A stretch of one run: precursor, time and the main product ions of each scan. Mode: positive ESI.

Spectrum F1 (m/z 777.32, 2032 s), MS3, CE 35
> [365.164,4]
> [369.244,3]
> [378.003,3]
> [413.354,8]
> [436.558,4]
> [437.417,4]
> [464.088,3]
> [465.105,2]
> [481.932,3]
> [500.175,8]
> [548.080,2]
> [565.508,5]
> [586.277,3]
> [593.454,4]
> [603.351,26]
> [611.262,2]
> [621.628,5]
> [629.610,3]
> [645.484,6]
> [646.154,6]
> [663.334,5]
> [664.287,2]
> [672.373,4]
> [724.465,3]
> [741.370,46]
> [742.437,13]
> [759.332,100]
> [760.476,44]

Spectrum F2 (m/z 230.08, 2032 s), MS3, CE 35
> [69.970,10]
> [115.938,11]
> [132.989,18]
> [184.347,1]
> [194.952,1]
> [212.167,16]
> [213.112,100]

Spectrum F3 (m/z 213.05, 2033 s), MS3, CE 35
> [69.889,56]
> [115.701,26]
> [125.067,43]
> [185.021,100]

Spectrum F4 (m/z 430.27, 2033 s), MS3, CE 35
> [182.069,1]
> [183.157,4]
> [185.097,1]
> [211.223,2]
> [216.081,7]
> [228.158,42]
> [229.195,27]
> [246.182,47]
> [295.109,54]
> [298.109,1]
> [313.203,88]
> [314.375,2]
> [315.197,2]
> [316.140,2]
> [325.236,1]
> [326.218,2]
> [331.209,6]
> [333.239,27]
> [343.296,30]
> [367.349,1]
> [384.343,10]
> [385.322,3]
> [394.171,4]
> [395.179,4]
> [412.252,100]
> [413.329,19]

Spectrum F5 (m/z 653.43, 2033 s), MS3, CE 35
> [196.250,1]
> [224.165,4]
> [228.212,5]
> [229.154,2]
> [246.221,3]
> [295.167,6]
> [313.156,11]
> [333.282,4]
> [343.279,4]
> [384.198,1]
> [408.444,2]
> [412.275,11]
> [413.352,2]
> [430.275,100]
> [431.279,2]
> [518.396,3]
> [536.282,13]
> [537.295,1]
> [538.431,1]
> [554.372,5]
> [617.731,1]
> [635.429,11]
> [636.447,7]

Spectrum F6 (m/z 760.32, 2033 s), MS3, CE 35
> [348.043,3]
> [364.127,3]
> [483.341,6]
> [484.494,3]
> [490.334,3]
> [541.538,2]
> [559.292,2]
> [563.724,2]
> [577.109,3]
> [583.460,2]
> [587.034,3]
> [594.401,3]
> [597.313,5]
> [611.119,2]
> [628.372,8]
> [629.096,7]
> [647.525,4]
> [684.621,3]
> [686.387,2]
> [698.393,3]
> [706.550,4]
> [714.150,4]
> [716.442,6]
> [724.234,12]
> [725.382,9]
> [732.558,9]
> [742.328,100]
> [743.208,28]

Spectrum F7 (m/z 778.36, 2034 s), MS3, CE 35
> [277.929,3]
> [282.113,3]
> [325.406,3]
> [396.281,4]
> [414.381,4]
> [452.307,4]
> [465.220,4]
> [482.219,8]
> [482.998,10]
> [490.564,4]
> [500.096,5]
> [501.178,8]
> [566.198,3]
> [577.495,10]
> [600.252,4]
> [601.300,3]
> [603.323,10]
> [604.364,25]
> [628.439,11]
> [629.312,5]
> [645.349,6]
> [646.417,7]
> [647.322,7]
> [664.398,5]
> [742.436,53]
> [743.400,12]
> [760.406,100]
> [761.471,55]

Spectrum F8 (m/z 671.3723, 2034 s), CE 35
> [246.190,1]
> [295.123,3]
> [313.255,7]
> [343.383,1]
> [412.257,3]
> [413.344,1]
> [430.277,100]
> [519.288,2]
> [536.264,2]
> [537.219,8]
> [554.349,6]
> [636.419,2]
> [653.377,65]
> [654.353,9]

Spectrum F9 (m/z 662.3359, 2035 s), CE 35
> [217.069,3]
> [330.135,6]
> [331.177,16]
> [332.131,4]
> [349.138,16]
> [350.163,3]
> [399.120,4]
> [417.289,5]
> [429.248,15]
> [430.377,5]
> [444.222,19]
> [445.365,12]
> [462.282,38]
> [463.265,15]
> [494.202,4]
> [502.448,5]
> [503.306,3]
> [512.225,26]
> [513.329,18]
> [515.521,9]
> [530.313,99]
> [531.355,64]
> [626.421,5]
> [627.433,6]
> [628.411,3]
> [644.346,100]
> [645.347,100]
> [646.321,9]

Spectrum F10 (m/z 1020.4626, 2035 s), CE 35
> [358.235,12]
> [464.283,4]
> [465.117,3]
> [500.193,4]
> [521.083,7]
> [603.394,13]
> [627.310,8]
> [628.305,7]
> [645.315,9]
> [663.329,6]
> [714.313,5]
> [723.500,4]
> [724.345,13]
> [731.551,4]
> [732.380,10]
> [741.419,60]
> [742.404,32]
> [759.357,79]
> [760.392,85]
> [777.359,100]
> [846.363,76]
> [856.490,3]
> [857.428,8]
> [874.349,10]
> [967.361,5]
> [985.479,6]
> [1002.420,23]
> [1003.403,12]

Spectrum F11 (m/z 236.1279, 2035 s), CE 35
> [190.047,100]
> [218.103,2]

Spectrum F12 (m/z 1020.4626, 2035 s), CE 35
> [358.171,10]
> [466.305,5]
> [521.123,5]
> [604.400,10]
> [629.165,5]
> [646.272,8]
> [664.451,6]
> [724.522,9]
> [725.307,5]
> [732.223,6]
> [733.384,8]
> [741.481,32]
> [742.377,64]
> [743.439,27]
> [759.464,38]
> [760.341,100]
> [761.378,55]
> [777.337,52]
> [778.381,81]
> [846.399,23]
> [847.395,65]
> [857.532,5]
> [875.539,11]
> [985.426,4]
> [986.382,6]
> [1002.509,9]
> [1003.475,27]
> [1004.597,15]

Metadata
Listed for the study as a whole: food metagenome, blank sample
Mass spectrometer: LTQ-FT (Thermo Fisher Scientific)
Sample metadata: food: Natto; organism: food metagenome
Project: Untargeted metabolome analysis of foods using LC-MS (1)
